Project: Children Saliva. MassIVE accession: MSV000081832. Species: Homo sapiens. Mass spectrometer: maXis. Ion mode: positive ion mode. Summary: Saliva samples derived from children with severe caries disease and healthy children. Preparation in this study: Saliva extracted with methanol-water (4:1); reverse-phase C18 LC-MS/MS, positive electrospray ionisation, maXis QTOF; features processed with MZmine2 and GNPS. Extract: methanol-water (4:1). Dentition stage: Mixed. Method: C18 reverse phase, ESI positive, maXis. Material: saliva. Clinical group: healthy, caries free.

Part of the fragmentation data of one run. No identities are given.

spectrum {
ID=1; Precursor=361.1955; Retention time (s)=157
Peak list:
163.073,100.0 | 177.090,30.9 | 223.107,32.8
240.131,26.4 | 267.129,77.4 | 279.133,20.3
285.138,26.1 | 299.159,35.9 | 329.172,44.0
347.180,19.7
}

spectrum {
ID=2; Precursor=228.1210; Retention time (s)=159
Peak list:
123.115,23.9 | 125.130,20.5 | 149.057,14.4
165.090,17.3 | 186.955,17.3 | 187.953,21.6
191.178,25.1 | 228.118,100.0
}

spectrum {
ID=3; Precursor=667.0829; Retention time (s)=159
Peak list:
309.959,10.7 | 343.913,11.8 | 353.945,13.7
422.787,10.5 | 423.094,12.1 | 549.687,12.6
572.121,9.9 | 606.840,8.5 | 622.033,100.0
623.036,12.5
}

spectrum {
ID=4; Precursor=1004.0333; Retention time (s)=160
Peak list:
228.119,9.5 | 393.313,12.4 | 404.859,13.5
447.860,11.6 | 661.896,12.6 | 732.984,8.2
788.943,7.3 | 943.994,100.0 | 944.995,19.7
970.723,7.8
}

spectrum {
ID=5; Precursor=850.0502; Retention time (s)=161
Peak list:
166.154,32.6 | 201.104,25.9 | 228.121,56.9
453.973,24.6 | 481.851,23.6 | 491.131,20.4
777.009,21.1 | 808.001,100.0 | 809.013,27.1
850.040,44.4
}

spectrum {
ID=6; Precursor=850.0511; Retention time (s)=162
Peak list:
228.123,31.7 | 312.136,18.7 | 387.135,17.9
452.936,16.3 | 471.956,19.9 | 733.157,17.5
787.102,13.4 | 807.997,100.0 | 809.992,15.9
850.045,27.8
}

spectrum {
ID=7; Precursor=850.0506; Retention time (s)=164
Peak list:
228.124,21.5 | 248.913,22.1 | 319.942,23.5
391.838,33.5 | 424.687,28.5 | 451.952,31.9
454.930,27.5 | 808.005,100.0 | 809.015,41.9
850.055,41.9
}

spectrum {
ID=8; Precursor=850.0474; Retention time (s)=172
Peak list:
153.000,25.8 | 228.125,29.3 | 240.093,19.6
278.805,19.6 | 361.873,18.8 | 483.944,19.6
504.731,22.3 | 675.989,22.0 | 807.997,100.0
809.030,20.1
}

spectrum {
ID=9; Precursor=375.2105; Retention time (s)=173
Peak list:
163.074,100.0 | 166.091,18.9 | 177.090,60.4
195.099,34.0 | 207.100,37.6 | 238.100,24.8
267.131,83.9 | 271.154,31.7 | 311.158,21.2
343.184,42.6
}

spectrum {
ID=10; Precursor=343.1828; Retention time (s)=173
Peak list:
163.073,14.0 | 177.090,22.2 | 201.159,15.9
207.097,32.1 | 267.131,100.0 | 268.139,26.9
311.155,15.1 | 325.130,26.6 | 339.939,25.8
341.146,22.5
}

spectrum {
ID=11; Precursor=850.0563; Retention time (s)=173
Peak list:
232.983,21.8 | 330.958,26.5 | 390.092,17.3
508.833,17.9 | 637.699,23.7 | 642.574,24.6
675.980,37.2 | 807.998,100.0 | 808.996,17.0
850.045,52.2
}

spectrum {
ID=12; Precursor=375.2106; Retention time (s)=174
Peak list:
163.072,67.0 | 177.088,39.0 | 195.099,30.0
207.097,31.8 | 239.122,39.5 | 267.132,99.9
285.140,29.8 | 311.156,29.7 | 343.181,100.0
361.194,39.1
}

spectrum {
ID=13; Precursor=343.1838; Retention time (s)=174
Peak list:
163.073,100.0 | 165.086,22.2 | 177.086,60.2
195.096,49.3 | 206.078,45.3 | 207.100,50.2
239.126,55.2 | 267.128,59.6 | 268.133,25.5
341.259,28.9
}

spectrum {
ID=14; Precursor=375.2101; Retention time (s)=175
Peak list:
163.072,57.8 | 165.088,20.3 | 177.087,23.2
195.098,30.4 | 207.098,27.9 | 267.132,100.0
285.142,21.4 | 311.156,29.8 | 343.184,99.9
361.192,28.6
}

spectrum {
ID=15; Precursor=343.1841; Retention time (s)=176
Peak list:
163.073,85.2 | 165.088,97.8 | 177.088,100.0
195.099,22.5 | 207.101,40.3 | 208.097,23.9
239.128,28.1 | 267.129,75.9 | 314.155,31.0
343.182,21.7
}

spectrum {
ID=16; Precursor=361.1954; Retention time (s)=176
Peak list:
162.991,25.6 | 163.073,100.0 | 177.094,32.5
195.105,46.6 | 267.132,48.4 | 269.031,46.9
286.147,26.7 | 289.076,41.9 | 299.148,37.9
315.133,32.1
}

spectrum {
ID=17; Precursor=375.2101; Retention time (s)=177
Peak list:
163.073,36.7 | 165.088,22.3 | 195.099,23.6
207.098,27.2 | 267.131,100.0 | 283.150,19.6
285.140,23.4 | 311.156,27.7 | 343.184,67.0
361.196,22.9
}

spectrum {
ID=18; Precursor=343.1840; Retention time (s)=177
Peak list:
163.072,68.2 | 165.085,27.7 | 177.088,50.9
195.100,29.5 | 207.098,47.0 | 238.100,17.8
239.124,18.6 | 267.134,100.0 | 283.148,17.3
343.184,21.3
}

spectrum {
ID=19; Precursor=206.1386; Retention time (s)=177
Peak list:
125.982,13.7 | 170.118,44.7 | 188.130,28.0
203.028,3.6 | 206.141,100.0
}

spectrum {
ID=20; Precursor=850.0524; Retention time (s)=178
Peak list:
106.039,16.3 | 255.118,15.1 | 265.089,18.0
370.919,19.4 | 448.927,21.2 | 489.014,19.6
499.204,15.8 | 675.983,20.7 | 808.001,100.0
808.997,23.4
}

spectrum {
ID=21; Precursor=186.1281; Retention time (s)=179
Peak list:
78.005,19.5 | 99.060,39.3 | 143.934,24.9
145.108,49.0 | 146.099,37.4 | 163.115,100.0
164.118,42.0 | 168.102,21.0 | 169.124,37.0
}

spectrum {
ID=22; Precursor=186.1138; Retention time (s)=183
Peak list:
97.063,15.5 | 100.932,15.2 | 114.970,21.7
117.978,27.9 | 127.090,27.1 | 158.120,18.0
163.117,100.0 | 184.124,22.3 | 186.113,36.1
}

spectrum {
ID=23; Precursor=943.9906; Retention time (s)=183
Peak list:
323.144,10.0 | 336.940,11.3 | 391.482,10.2
620.809,9.4 | 645.823,8.6 | 756.796,11.1
808.580,10.8 | 817.934,9.2 | 827.833,12.3
944.004,100.0
}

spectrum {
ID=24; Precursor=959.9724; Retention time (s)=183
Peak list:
83.021,73.8 | 228.122,71.7 | 343.158,66.7
386.949,100.0 | 476.884,99.0 | 493.803,57.6
498.487,88.9 | 521.091,79.8 | 524.545,70.7
925.846,65.6
}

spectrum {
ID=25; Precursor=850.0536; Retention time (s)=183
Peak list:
227.919,16.7 | 228.089,27.0 | 319.040,18.5
343.102,18.2 | 472.863,20.3 | 653.242,16.2
662.813,17.5 | 808.001,100.0 | 809.017,16.7
850.061,30.2
}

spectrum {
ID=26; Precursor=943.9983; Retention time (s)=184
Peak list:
380.993,15.1 | 425.019,16.5 | 445.440,16.5
473.022,17.6 | 564.331,15.9 | 644.753,18.2
729.999,23.7 | 766.808,15.6 | 863.975,14.8
944.000,100.0
}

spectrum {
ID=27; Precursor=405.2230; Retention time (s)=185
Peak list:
177.097,24.0 | 195.101,30.3 | 207.098,36.1
239.126,100.0 | 240.127,27.6 | 267.135,23.2
283.149,48.2 | 316.913,24.7 | 343.178,24.2
391.111,24.0
}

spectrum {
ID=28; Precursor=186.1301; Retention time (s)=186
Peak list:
94.070,59.5 | 145.105,100.0 | 163.117,73.6
168.097,47.1
}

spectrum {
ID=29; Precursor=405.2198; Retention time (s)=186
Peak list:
163.073,29.5 | 195.101,76.9 | 196.945,26.3
267.128,100.0 | 287.892,24.1 | 311.162,35.1
314.163,25.3 | 343.180,94.1 | 344.199,22.6
355.182,24.3
}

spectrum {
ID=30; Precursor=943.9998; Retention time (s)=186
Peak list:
209.973,8.7 | 237.109,12.6 | 324.144,9.8
433.072,12.8 | 445.355,8.9 | 624.894,8.2
645.686,9.2 | 741.183,8.9 | 783.001,10.7
943.990,100.0
}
